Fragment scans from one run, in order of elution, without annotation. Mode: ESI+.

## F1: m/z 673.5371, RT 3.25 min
329.2414 100
367.2845 16
389.2650 7
613.4188 9
613.5096 15
673.5380 94

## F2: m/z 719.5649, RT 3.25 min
184.0788 2
329.2458 15
413.2680 42
661.2115 2
675.4792 2
719.5561 100

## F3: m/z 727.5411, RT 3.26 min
309.2120 10
323.2268 8
383.2517 6
443.2688 18
607.5026 13
667.5189 100
727.5469 19

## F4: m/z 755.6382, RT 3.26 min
59.0641 9
329.2440 5
411.2388 21
411.2621 8
411.3494 6
657.4551 7
669.4556 14
695.5103 100
755.6390 38

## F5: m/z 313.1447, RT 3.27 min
91.0549 76
149.0220 100
205.0853 21
296.1943 4
313.1438 40

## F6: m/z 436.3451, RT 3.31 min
71.0887 2
113.1340 2
117.0965 2
121.0297 2
149.0226 31
184.0677 2
217.0571 8
261.0422 4
279.1597 2
377.1223 17
391.2860 39
395.2755 3
401.2165 3
401.3047 4
401.3453 5
418.3663 6
419.3214 3
419.3539 8
419.3910 3
436.3475 100

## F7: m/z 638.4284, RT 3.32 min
59.0634 13
165.0300 5
298.1314 4
353.1905 11
354.1987 16
526.2240 8
581.2889 4
582.2243 4
582.2547 4
582.2842 18
582.3021 9
585.5034 3
603.4763 7
621.3422 3
638.4299 100

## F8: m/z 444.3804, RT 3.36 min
59.0624 87
88.1135 5
139.1112 18
185.1113 14
269.2153 34
324.2299 9
345.2748 19
363.2919 10
381.3571 30
381.3749 100
386.3282 20
391.3462 20
395.3155 20
395.3541 31
409.3640 57
409.3841 10
427.3659 32
427.3906 53

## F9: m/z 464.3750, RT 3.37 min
69.0738 2
74.0987 35
95.0845 2
137.0562 2
149.0218 2
171.1349 3
223.0630 3
405.2268 4
428.3651 3
429.0840 2
446.3510 3
446.3823 10
447.3520 4
464.3783 100

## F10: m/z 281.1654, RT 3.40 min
149.0234 46
150.0265 71
151.0262 100
205.0939 4
206.0891 6
207.0894 12
281.1658 21

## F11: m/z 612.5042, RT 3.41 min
89.0639 2
109.1002 2
133.0834 2
171.0970 2
245.2327 2
277.2113 6
279.2364 28
297.2316 3
297.2457 13
297.2611 3
302.1466 2
315.2412 3
405.3718 2
419.3972 11
495.3962 3
541.4738 5
559.4785 18
577.4798 36
595.4890 38
595.5480 5
612.5107 100

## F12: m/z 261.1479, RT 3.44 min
98.9753 100
99.9776 19
100.9711 9
124.0232 10
140.0002 19
140.0082 5
141.0029 22
159.0313 43
159.9977 19
160.0288 18
160.0437 8
201.0634 7
220.0679 13

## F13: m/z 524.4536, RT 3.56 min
104.1078 12
184.0727 76
453.4083 5
471.4241 32
489.4326 35
506.3609 34
506.4291 4
507.4335 56
524.4570 100

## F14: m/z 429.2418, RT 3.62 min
59.0629 2
137.0913 1
165.0891 14
205.1234 1
341.0244 1
376.3628 1
383.3319 1
394.3839 1
429.2414 100

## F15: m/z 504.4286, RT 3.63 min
313.2773 5
428.3639 100
446.3793 46
469.3545 17
487.3736 5
504.4320 69

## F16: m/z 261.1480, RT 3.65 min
98.9743 100
99.9802 33
140.0000 15
140.0092 5
140.9950 20
141.0043 32
159.0012 16
160.0015 8
160.0440 32
201.0742 24

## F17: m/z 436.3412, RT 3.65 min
88.1129 2
89.0607 4
149.0227 23
167.0337 6
195.1173 3
261.1461 4
313.3203 4
377.1287 15
391.2889 41
401.3469 6
419.3769 54
436.3446 100

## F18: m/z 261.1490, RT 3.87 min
59.0640 11
98.9760 100
99.9806 29
140.0018 40
141.0058 27
158.9984 48
159.0312 43
159.9973 27
160.0150 6
160.0355 31
200.0641 4
201.0235 10
201.0513 6
201.0659 19
201.0764 9
220.0597 15
220.0966 6
226.1428 9
226.2265 6
243.1205 13
244.1156 14
244.1315 6
244.1730 5

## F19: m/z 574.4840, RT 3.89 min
149.0229 44
205.0860 35
277.2165 9
279.1599 99
279.2321 10
296.1881 4
521.4360 8
539.4511 18
557.4603 96
574.4786 100

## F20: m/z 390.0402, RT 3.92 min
101.0617 9
111.0858 9
133.0878 17
149.0232 47
150.0289 8
279.1611 15
280.1572 18
297.2736 47
329.9023 16
349.0602 27
355.2349 8
355.2671 30
372.1836 17
373.2040 13
373.2190 30
373.2995 13
373.3256 100
390.0344 22

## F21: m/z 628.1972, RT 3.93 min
207.0301 5
223.0641 23
266.9984 14
281.0488 12
297.0841 6
341.0179 16
355.0703 83
371.1016 100
429.0855 15
445.1224 28
593.1527 7
611.1597 5
611.2991 6
628.2000 84

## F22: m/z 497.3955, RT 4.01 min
59.0620 25
184.0715 13
185.0806 6
377.1301 9
378.1456 2
391.3912 2
392.3398 2
413.2676 8
414.2651 2
415.2673 30
423.3868 2
437.2970 4
453.2827 6
462.4258 3
479.3391 5
480.3918 8
497.3982 100

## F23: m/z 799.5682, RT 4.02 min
149.0224 23
150.0265 4
167.0338 9
184.0724 8
279.1589 9
391.2845 100
392.2881 99
408.3096 4
409.3235 8
413.2655 8
781.5585 47
799.5759 81

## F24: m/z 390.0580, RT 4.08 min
69.0715 6
129.0542 12
130.0595 9
149.0229 23
167.0405 7
260.2025 9
279.1620 24
311.3000 100
341.3051 5
355.2850 9
355.3300 8
373.1842 5
373.2632 13
373.3044 22
373.3338 70

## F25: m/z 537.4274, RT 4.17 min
59.0620 10
265.1948 1
337.1984 2
375.2849 1
433.2812 1
451.3053 1
477.2872 1
477.3149 1
477.3313 5
477.3572 1
479.2534 1
479.3817 1
501.4661 1
501.4898 1
502.4401 1
519.4538 4
519.4811 1
520.3549 1
535.6624 1
537.4214 100

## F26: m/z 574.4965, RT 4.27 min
149.0229 54
205.0860 41
279.1595 100
296.1843 6
401.4150 7
419.4265 23
437.4373 60
465.4334 30
521.4539 13
539.4598 26
557.4750 88
574.4935 67

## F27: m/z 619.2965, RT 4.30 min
75.0002 1
117.0073 2
339.2455 2
361.1514 1
417.2237 2
477.1462 1
559.1224 1
561.4293 1
563.2325 3
563.2532 1
589.2472 1
589.2904 11
593.2643 1
619.3016 100

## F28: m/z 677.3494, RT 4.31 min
59.0622 5
184.0723 4
579.5403 10
616.1910 4
617.1825 92
617.3990 10
617.4420 15
617.4729 6
619.4033 7
677.3514 100

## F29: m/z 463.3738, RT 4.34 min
59.0602 13
59.0698 2
73.0786 3
123.0795 2
137.0669 3
139.0739 4
319.3004 1
333.2103 5
342.0132 1
403.2217 1
445.3578 11
445.3902 2
445.4031 5
446.1287 6
446.2822 5
463.3802 100

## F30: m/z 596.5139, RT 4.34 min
133.0862 3
177.1128 3
341.3377 2
497.4634 3
515.4818 5
525.4644 3
543.4838 12
561.4839 17
561.5081 8
579.4904 52
596.5090 100

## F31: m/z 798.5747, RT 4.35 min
149.0216 6
184.0739 12
391.2837 45
780.5548 100
798.5656 80

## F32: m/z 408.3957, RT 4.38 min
149.0227 100
167.0331 16
261.1491 4
279.1597 11
391.2837 80

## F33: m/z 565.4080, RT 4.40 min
59.0615 2
107.0825 2
119.0869 1
171.1140 3
173.1335 2
185.1343 1
209.1288 2
211.1512 3
217.1599 1
283.2063 5
285.2482 1
295.2084 4
347.2465 3
361.2585 3
419.2940 4
427.2944 4
473.3362 3
485.3391 4
505.2365 1
505.2634 2
506.3602 1
524.2229 2
530.4637 1
533.3869 1
548.3116 1
548.3777 1
548.4765 4
565.4038 100

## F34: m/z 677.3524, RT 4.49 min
59.0606 4
184.0739 8
186.0811 4
338.3422 5
339.3419 3
339.3605 4
579.5405 6
616.1982 4
617.1846 54
617.4528 4
675.2040 2
677.3464 100

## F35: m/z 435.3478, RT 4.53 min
418.1631 100
435.3492 33

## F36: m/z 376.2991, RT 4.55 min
123.1153 8
256.9589 4
267.1585 6
267.2686 15
316.0106 9
341.3034 27
359.3104 30
359.3497 7
376.2982 100

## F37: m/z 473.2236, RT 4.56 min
147.0199 15
147.1162 4
165.0302 6
210.9912 5
229.0022 6
305.0339 7
361.0972 16
417.1597 100
473.2221 47

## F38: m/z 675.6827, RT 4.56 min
184.0710 100
185.0750 35
186.0790 11
303.3011 4
321.3184 7
338.3455 42
397.2900 11
616.1865 15
657.5540 6

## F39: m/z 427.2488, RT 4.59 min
59.0679 2
88.1141 12
105.0306 1
109.1013 2
128.9526 2
129.0600 2
164.9812 9
165.0915 1
178.9982 16
184.0738 2
185.1156 4
194.9968 2
247.0594 1
329.1365 7
409.3609 4
410.4126 4
427.2530 100

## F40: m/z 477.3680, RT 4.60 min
215.1436 9
223.0509 15
243.1741 4
271.2062 17
279.1159 24
305.0334 14
335.1776 50
361.0966 35
417.1602 100
477.3743 6

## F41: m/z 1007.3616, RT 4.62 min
463.0610 1
479.0856 2
643.3079 1
895.1841 2
895.2346 23
951.3026 16
1007.3594 100

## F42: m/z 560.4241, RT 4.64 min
88.1149 22
386.3537 2
542.4637 9
543.4652 7
560.4184 100

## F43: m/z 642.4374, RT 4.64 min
385.2961 7
487.3398 5
505.3534 15
512.1941 8
513.1929 10
569.2599 9
625.3229 100
625.4117 18
642.4346 13

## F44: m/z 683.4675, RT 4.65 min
510.1899 10
511.1925 14
566.2494 5
567.2547 15
622.3148 20
623.3165 100

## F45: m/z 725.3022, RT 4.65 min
624.3234 4
643.2929 100
684.2333 16
725.2956 56

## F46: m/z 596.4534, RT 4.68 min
151.0752 28
417.3746 89
441.3698 6
543.3974 10
543.4813 10
561.4930 8
579.5218 4
596.4564 100

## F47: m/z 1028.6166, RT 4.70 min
509.1889 4
621.3151 100
638.3396 46
1028.6179 16

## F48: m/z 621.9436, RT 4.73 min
215.1424 8
223.0509 33
224.0548 8
241.0615 4
271.2047 17
272.2089 10
279.1142 24
280.1182 11
335.1773 21
336.1810 14
397.0606 8
398.0622 4
433.1548 11
434.1569 6
453.1221 34
454.1255 27
509.1852 91
510.1886 100
565.2479 48
566.2512 76

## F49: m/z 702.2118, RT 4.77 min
184.0739 2
207.0350 3
223.0631 9
267.0016 6
281.0505 11
297.0844 7
315.0950 4
341.0193 15
355.0701 37
371.1028 41
429.0877 30
445.1207 32
463.1273 2
519.1360 3
643.2934 32
644.2961 44
667.1790 11
685.1914 2
702.2178 100

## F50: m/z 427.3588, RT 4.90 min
88.1124 3
105.0291 2
111.0414 2
129.0560 2
163.1101 2
165.0914 28
177.0889 3
179.1046 2
191.1083 3
195.1011 3
203.1048 2
203.1562 2
219.1443 3
275.2803 3
303.2328 3
341.1282 8
344.9925 3
345.2813 5
367.3512 2
374.3148 3
383.1769 3
409.3268 3
409.3671 2
409.3823 3
410.3398 20
410.3671 3
410.4137 7
427.3611 100

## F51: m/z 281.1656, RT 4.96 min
149.0243 55
150.0267 78
151.0276 100
206.0869 5
207.0918 20
281.1639 21

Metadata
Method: reversed-phase LC-MS positive mode QTOF
Run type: pooled QC
Data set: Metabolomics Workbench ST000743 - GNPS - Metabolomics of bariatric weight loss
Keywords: Metabolomics Workbench, ST000743, MS analysis
